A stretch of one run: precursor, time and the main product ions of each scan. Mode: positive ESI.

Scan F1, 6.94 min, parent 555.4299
89.0606  3; 133.0868  3; 255.2333  100; 256.2365  16; 257.2394  2; 537.4003  15; 538.4027  5; 555.4296  7

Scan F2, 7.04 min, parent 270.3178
151.1544  7; 162.1409  7; 253.2491  4; 255.8424  4; 270.3169  100

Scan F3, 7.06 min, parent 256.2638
83.0843  1; 85.1002  1; 88.0743  2; 89.0605  2; 95.0863  1; 102.0960  2; 116.1065  1; 121.1035  2; 144.1389  2; 186.1837  1; 231.8729  1; 239.1421  2; 256.2651  100

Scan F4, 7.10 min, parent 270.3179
83.0928  8; 84.0885  5; 89.0618  5; 107.0485  4; 252.1902  4; 254.0345  5; 270.3192  100

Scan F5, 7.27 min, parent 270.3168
83.0842  4; 85.1008  6; 102.0927  9; 170.1541  5; 186.1056  7; 189.1272  5; 225.8087  8; 228.2369  9; 229.2681  4; 233.8019  6; 270.3185  100

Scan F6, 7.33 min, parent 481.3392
85.1030  2; 89.0597  23; 107.0731  5; 133.0879  31; 134.0902  2; 146.0969  3; 149.1309  2; 157.0847  2; 164.1081  4; 177.1155  7; 192.0851  3; 201.1098  2; 221.1424  5; 239.2342  6; 283.2642  100; 284.2684  19; 285.2750  6; 286.2869  2; 300.8551  2; 333.2496  2; 415.2605  2; 441.2733  2; 477.3229  3; 479.3385  19; 479.7890  2

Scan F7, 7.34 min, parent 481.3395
85.1020  3; 87.0476  3; 89.0599  21; 133.0869  13; 134.0864  2; 175.0927  3; 177.1128  17; 239.2345  5; 240.2447  3; 283.2646  100; 284.2654  12; 329.2358  3; 397.2414  2; 479.3372  9

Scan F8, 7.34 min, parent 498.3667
89.0590  9; 125.1349  2; 133.0854  9; 188.1056  5; 210.1207  3; 221.1350  6; 232.1360  3; 239.2358  6; 283.2659  100; 284.2702  14; 285.2690  3; 307.2202  4; 415.3431  3; 489.8645  5; 492.3329  4; 495.3233  4; 496.4169  2

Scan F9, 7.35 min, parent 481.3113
85.1018  2; 89.0602  20; 109.1023  4; 133.0871  18; 155.1000  2; 177.1120  12; 199.1288  2; 221.1410  4; 239.2383  3; 283.2647  96; 284.2661  17; 479.3419  4; 481.3075  100

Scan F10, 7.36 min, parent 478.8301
85.1014  2; 87.0434  4; 89.0608  17; 95.0852  4; 98.9844  2; 107.0713  3; 133.0880  18; 177.1132  6; 239.2339  4; 283.1761  2; 283.2653  100; 284.2700  16; 285.2721  2; 470.3098  2

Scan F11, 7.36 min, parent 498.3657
89.0596  5; 95.0828  2; 133.0896  2; 166.0944  2; 177.1144  4; 188.1047  2; 232.1278  4; 239.2399  8; 283.2645  100; 284.2672  14; 373.2148  4; 441.3205  2; 489.8504  3; 492.3278  6; 492.8338  3; 495.3373  3; 496.3102  2

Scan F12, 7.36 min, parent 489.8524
89.0603  24; 90.0598  3; 91.0572  3; 109.0997  5; 117.0940  3; 121.1024  3; 124.1262  3; 133.0878  17; 137.1348  3; 139.1479  4; 143.1077  3; 188.1067  3; 201.1114  4; 219.2095  3; 221.1404  9; 239.2382  6; 255.2355  3; 265.1677  3; 274.2585  3; 276.1407  3; 283.2185  4; 283.2649  100; 284.2683  25; 285.2704  4; 357.2961  4; 370.7387  4; 373.2159  4; 377.2158  3; 397.2740  4; 417.2538  3; 435.3503  3; 487.3219  5; 488.2941  10

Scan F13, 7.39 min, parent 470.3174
80.0546  3; 83.0861  3; 85.1015  4; 89.0612  6; 90.0630  2; 95.0863  3; 96.0941  3; 99.0761  2; 100.1194  2; 133.0877  14; 134.0896  3; 135.1170  3; 139.1501  3; 144.0682  4; 177.1123  4; 210.1151  5; 221.1374  4; 239.2388  4; 240.2462  3; 283.2646  100; 284.2677  20; 285.2728  2; 291.2977  3; 307.2459  3; 314.1938  3; 327.2221  2; 327.2907  3; 348.7269  2; 397.2404  3; 423.3308  4; 444.3951  3; 452.3475  3; 467.2931  7; 467.3309  3; 467.5410  6; 470.3189  5

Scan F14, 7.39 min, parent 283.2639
81.0715  6; 107.0845  8; 139.1102  6; 153.1385  8; 177.1629  5; 185.0042  4; 242.2944  6; 281.2444  6; 283.2647  100

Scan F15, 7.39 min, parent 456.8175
84.0931  3; 85.1020  9; 87.0431  3; 89.0608  21; 111.1345  3; 121.1042  3; 133.0819  3; 144.0801  4; 155.0964  8; 166.0900  6; 167.0093  2; 177.1138  12; 197.2019  3; 204.1015  3; 217.1908  3; 239.2397  8; 273.2418  2; 283.2652  100; 284.2684  22; 294.2206  2; 313.2746  3; 316.2274  2; 324.7076  3; 327.2191  2; 329.1876  3; 329.6904  3; 377.2170  2; 395.2839  3; 435.9748  3; 438.3679  3

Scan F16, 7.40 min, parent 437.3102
81.0673  4; 84.1122  4; 85.1040  7; 89.0609  20; 95.0839  8; 98.9853  15; 107.0712  4; 121.0984  5; 133.0887  7; 135.0933  8; 165.0279  3; 175.0970  5; 177.1120  9; 179.1139  4; 181.0065  5; 183.0827  6; 219.0983  4; 221.1426  9; 227.1890  4; 239.1524  6; 283.2632  100; 284.2674  23; 317.2451  4; 318.1978  4; 318.6852  6; 334.9294  5; 353.2053  3; 355.2834  3; 377.2679  13; 381.3272  4; 419.1310  3; 433.9092  4; 434.2853  6; 434.7681  7; 435.3043  7; 435.7899  3

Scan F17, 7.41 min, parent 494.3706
87.0464  5; 95.0860  5; 127.0714  5; 129.0574  5; 131.0678  4; 134.0907  10; 135.1095  5; 143.1120  5; 151.1119  5; 163.1505  5; 182.1143  4; 184.0759  4; 221.1443  6; 227.1976  4; 229.1502  5; 238.8577  5; 253.2074  4; 254.9882  4; 255.2332  100; 256.2390  27; 283.2692  38; 285.2776  4; 313.2993  5; 315.3080  4; 318.2401  4; 331.1367  4; 362.2266  5; 387.3150  5; 419.2157  4; 429.9553  3; 435.3079  5; 459.3467  4; 477.3406  4; 480.3624  7; 481.2577  5; 494.3758  29

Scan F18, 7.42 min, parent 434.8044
80.0536  5; 89.0594  4; 95.0885  8; 97.1028  7; 98.9852  17; 109.1041  4; 110.1021  5; 131.0722  4; 135.1132  4; 153.1530  4; 159.0308  3; 168.1070  5; 177.1087  5; 178.1166  5; 199.1301  6; 207.0601  7; 218.0964  4; 228.9828  3; 233.0713  3; 235.2408  5; 239.2430  10; 265.1117  3; 272.8991  5; 283.2633  100; 284.2335  4; 284.2670  8; 289.1729  4; 293.1405  5; 298.1710  4; 315.2597  3; 315.3052  3; 320.8816  4; 338.1464  4; 365.1534  6; 433.2997  3

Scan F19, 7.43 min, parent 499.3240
85.1047  2; 89.0604  2; 95.0880  3; 119.0871  2; 149.1339  2; 155.0992  2; 171.1379  2; 177.1115  2; 189.1073  2; 199.1684  2; 206.1475  2; 207.1673  2; 210.0744  2; 227.2026  2; 243.1484  1; 261.1268  3; 261.2546  1; 283.2613  11; 299.2720  1; 306.0845  1; 321.2779  3; 335.2221  2; 352.8285  2; 359.8007  2; 367.2491  2; 421.2942  2; 437.3207  2; 445.2839  1; 489.8586  2; 496.3417  2; 496.7662  2; 497.3358  3; 499.3242  100

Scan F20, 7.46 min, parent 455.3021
97.1014  10; 123.1158  6; 143.0350  8; 147.1203  6; 148.9348  7; 161.1338  6; 177.1644  8; 178.9454  5; 284.2677  6; 394.3022  10; 397.2542  12; 418.7070  7; 430.7090  6; 438.3598  5; 452.2256  5; 453.5151  6; 455.2963  100

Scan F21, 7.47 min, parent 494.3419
79.0542  5; 81.0714  12; 83.0882  7; 87.0419  10; 89.0615  20; 107.0840  8; 117.0939  9; 122.1038  6; 124.0815  16; 133.0888  11; 151.1268  8; 175.0939  7; 177.1125  13; 190.1193  9; 193.0198  6; 221.1918  6; 246.1124  7; 247.2424  7; 248.2458  6; 255.2318  31; 283.2632  92; 284.2713  24; 285.2676  5; 309.2339  12; 309.2795  100; 310.2857  15; 322.2409  7; 325.1017  5; 347.3281  6; 353.2405  6; 428.6502  10; 449.3349  9; 458.7862  7; 459.3669  6; 491.4348  5; 492.5544  6

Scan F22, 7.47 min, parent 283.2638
109.1001  3; 113.1083  4; 143.0557  3; 179.0982  3; 266.2883  3; 283.2666  100

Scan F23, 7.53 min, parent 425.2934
87.0454  12; 109.1005  8; 163.1453  7; 255.0851  5; 271.3270  5; 283.2464  5; 373.3183  7; 405.2114  7; 423.2981  5; 425.2898  100

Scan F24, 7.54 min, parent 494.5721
98.9844  5; 114.8910  8; 117.0572  4; 121.1020  5; 149.0411  5; 158.9727  6; 183.1391  6; 186.1102  7; 188.0151  7; 217.1976  9; 255.2383  19; 257.2343  6; 282.2244  6; 283.2660  100; 284.2708  15; 285.2665  6; 293.1771  5; 309.2864  9; 310.2654  10; 320.2384  6; 360.2815  6; 388.3287  5; 418.2534  10; 419.2494  6; 421.8318  5; 476.3839  4; 491.8323  8; 492.3266  5; 494.5662  89

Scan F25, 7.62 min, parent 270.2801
184.8903  2; 198.1915  2; 209.0096  2; 223.1084  2; 270.2820  100

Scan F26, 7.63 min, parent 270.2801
83.0836  2; 85.1034  3; 93.0711  3; 125.0963  2; 137.8287  3; 265.8415  1; 266.9842  2; 270.2806  100

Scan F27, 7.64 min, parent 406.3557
141.1147  3; 149.1337  2; 180.0591  4; 219.9080  3; 226.1870  3; 283.2649  100; 284.2683  25; 287.1310  2; 287.1672  2; 389.3308  14; 404.3251  3

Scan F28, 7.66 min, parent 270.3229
85.0982  100; 87.1061  97; 123.1093  76; 151.0738  59; 158.1068  55

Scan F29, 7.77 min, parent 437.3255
89.0658  4; 90.0098  5; 98.9845  57; 116.9961  9; 117.0900  3; 137.0650  5; 177.1673  4; 228.2012  3; 239.1537  4; 242.2917  2; 263.2369  3; 346.8767  4; 351.3217  4; 377.2351  4; 395.4245  5; 415.6821  3; 427.7899  2; 433.9999  3; 434.7863  4; 434.9274  3; 435.2696  3; 437.3251  100

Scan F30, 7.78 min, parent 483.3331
87.0365  2; 89.0599  6; 98.9851  3; 111.1137  4; 145.0692  3; 172.1437  3; 177.1694  3; 201.1030  2; 204.1333  3; 222.1494  4; 224.0585  2; 313.2816  4; 345.2307  2; 351.1925  4; 353.2187  3; 353.3153  4; 357.2300  3; 367.1882  3; 402.2668  2; 405.1643  2; 425.1539  4; 480.1105  4; 480.5110  3; 480.5502  3; 480.9368  3; 481.1528  2; 481.2694  6; 481.3534  100; 483.3283  20

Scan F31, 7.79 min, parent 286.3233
139.0061  36; 153.0694  40; 179.9922  41; 180.9294  49; 284.2957  100

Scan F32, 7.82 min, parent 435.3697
98.9843  100; 150.0725  10; 162.0900  9; 164.9821  6; 178.9650  5; 235.1501  8; 235.1897  9; 249.0439  7; 267.1769  13; 281.1868  4; 283.2615  12; 297.2846  4; 311.2961  9; 323.2227  6; 398.2715  4; 420.3351  6; 433.2888  18

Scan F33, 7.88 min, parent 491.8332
89.0607  46; 93.1048  12; 95.0836  10; 127.1107  10; 133.0842  11; 153.1287  8; 155.0108  9; 161.0975  12; 171.1383  48; 172.1371  14; 181.0978  9; 199.1359  12; 199.1725  10; 216.1707  10; 227.2010  62; 243.1593  19; 249.2530  8; 265.1690  11; 283.2603  13; 297.2835  31; 298.2833  15; 311.2976  100; 312.2957  17; 323.7226  10; 359.2740  8; 375.2498  11; 433.2442  15; 435.3615  7; 477.3752  27; 489.4407  12

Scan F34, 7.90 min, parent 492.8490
87.0426  6; 89.0604  23; 93.9707  3; 102.0687  3; 109.1012  2; 123.1177  2; 124.0822  3; 131.0712  3; 133.0875  30; 134.0998  3; 135.0982  2; 137.1337  5; 166.8761  2; 168.1057  2; 171.1401  10; 175.0989  2; 177.1119  15; 183.2122  3; 199.1704  6; 219.1277  2; 221.1336  2; 243.1555  3; 255.2278  2; 267.2647  4; 283.2647  3; 297.2769  10; 309.3279  3; 311.2954  100; 312.3005  17; 313.3003  5; 320.6814  2; 323.2284  3; 333.1954  4; 490.3409  2

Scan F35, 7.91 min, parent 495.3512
85.1025  3; 87.0439  4; 89.0603  14; 102.0691  4; 131.0728  4; 133.0875  28; 155.1014  3; 177.1112  8; 199.1252  3; 221.1407  4; 227.2000  6; 311.2957  100; 312.2981  29; 313.3038  3; 492.8156  3

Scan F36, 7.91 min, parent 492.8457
80.0559  3; 89.0602  18; 90.0685  2; 95.0868  2; 109.1029  2; 133.0875  11; 155.0175  2; 165.0943  2; 171.1375  7; 177.1125  7; 188.1048  3; 199.1280  5; 221.1367  3; 227.2032  4; 228.2060  3; 267.2668  2; 283.1790  2; 283.2698  3; 287.8377  2; 297.2826  3; 311.2959  100; 312.2960  17; 313.3181  2; 353.2389  2; 436.2281  2; 476.4137  2; 484.8367  5

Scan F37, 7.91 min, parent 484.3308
95.0830  4; 109.0995  4; 115.1090  6; 117.0681  6; 131.0378  4; 131.0677  3; 133.0874  5; 141.9387  5; 144.0790  11; 177.1147  3; 199.1130  4; 221.1507  7; 227.1991  9; 228.2059  5; 232.1421  7; 243.1486  3; 245.1031  4; 254.1377  5; 267.2692  10; 286.2048  5; 294.6855  4; 310.7797  5; 311.2945  100; 312.3008  12; 314.3074  5; 421.2421  4; 455.2937  3; 464.3875  4; 481.5530  11; 482.3742  9

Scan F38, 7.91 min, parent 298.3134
165.1330  5; 200.2051  4; 215.0865  6; 238.2450  5; 253.2552  4; 254.2452  4; 256.2625  45; 279.2263  5; 296.2964  9; 298.3118  100

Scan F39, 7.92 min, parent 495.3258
89.0601  16; 95.0857  3; 123.1201  2; 133.0874  23; 155.0997  2; 166.0882  3; 177.1126  8; 221.1413  3; 227.2028  2; 267.2695  4; 311.2952  95; 312.2986  22; 313.3032  5; 459.2783  2; 484.3332  3; 493.3498  2; 495.3217  100

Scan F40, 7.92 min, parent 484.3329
85.1094  3; 87.0472  2; 89.0583  7; 95.0811  3; 102.0689  5; 107.0721  3; 123.1162  4; 133.0887  6; 134.0862  3; 144.1019  3; 145.0943  5; 207.2067  2; 222.1500  5; 227.1975  2; 228.2051  4; 256.1150  3; 267.2713  5; 311.2948  100; 312.2927  14; 313.3005  3; 314.3041  3; 321.2257  4; 333.2724  5; 341.1894  3; 342.7860  3; 351.1948  3; 352.2204  5; 361.3658  3; 421.2407  6; 481.2554  3; 481.3598  3; 482.3394  2

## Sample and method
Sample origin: Homo sapiens
Acquired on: maXis
Study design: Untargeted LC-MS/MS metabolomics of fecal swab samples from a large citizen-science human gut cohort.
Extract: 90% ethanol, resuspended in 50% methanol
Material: feces
Clinical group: unhealthy (not otherwise specified)
Project: AmericanGut3K dataset
MassIVE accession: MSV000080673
